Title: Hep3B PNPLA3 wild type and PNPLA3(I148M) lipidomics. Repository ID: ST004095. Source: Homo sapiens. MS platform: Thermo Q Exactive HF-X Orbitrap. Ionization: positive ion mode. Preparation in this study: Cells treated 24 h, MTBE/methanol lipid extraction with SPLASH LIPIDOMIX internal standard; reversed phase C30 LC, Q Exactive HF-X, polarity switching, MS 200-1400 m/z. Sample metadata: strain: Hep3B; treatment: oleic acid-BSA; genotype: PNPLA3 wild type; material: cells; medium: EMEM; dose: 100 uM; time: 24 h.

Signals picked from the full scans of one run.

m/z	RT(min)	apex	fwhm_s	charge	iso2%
623.503	9.42	3.6e6	5	1	11
337.273	9.42	1.8e6	8	1	-
784.488	9.42	1.2e6	6	1	-
883.532	9.42	1.2e6	6	1	-
905.516	9.42	9.5e5	5	1	-
621.486	9.42	8.7e5	5	1	-
942.581	9.42	7.8e5	5	1	-
795.513	9.42	5.1e5	5	-	-
790.557	9.44	2.6e6	7	1	-
812.522	9.44	1.1e6	5	1	-
773.531	9.44	9.2e5	7	1	-
850.596	9.44	8.5e5	11	1	-
750.564	9.44	5.7e5	13	1	-
848.587	9.44	5.6e5	13	-	-
842.508	9.44	5.1e5	11	1	37
874.556	9.47	1.3e6	9	1	-
716.521	9.47	1.3e6	46	1	-
749.559	9.47	5.1e5	22	-	-
742.477	9.49	8.6e5	20	-	-
704.594	9.49	8.5e5	18	1	-
699.086	9.49	6.8e5	5	-	-
710.022	9.49	6.4e5	6	2	-
727.574	9.50	2.2e6	12	1	-
880.585	9.50	1.8e6	11	1	-
214.417	9.50	4.8e5	6	-	-
776.519	9.52	2.0e6	14	1	-
662.475	9.52	9.7e5	16	1	-
748.554	9.52	9.1e5	18	-	-
649.518	9.55	5.5e6	7	1	15
727.507	9.55	3.9e6	18	-	-
909.547	9.55	2.3e6	6	1	14
931.529	9.55	1.4e6	5	1	-
704.464	9.55	5.8e5	5	-	-
682.480	9.56	7.4e5	7	1	-
631.490	9.56	5.3e5	6	-	-
750.508	9.58	7.7e5	7	1	-
830.497	9.59	1.3e6	7	1	-
708.479	9.59	5.4e5	8	1	-
712.490	9.62	3.2e6	7	1	15
677.558	9.62	2.9e6	12	1	-
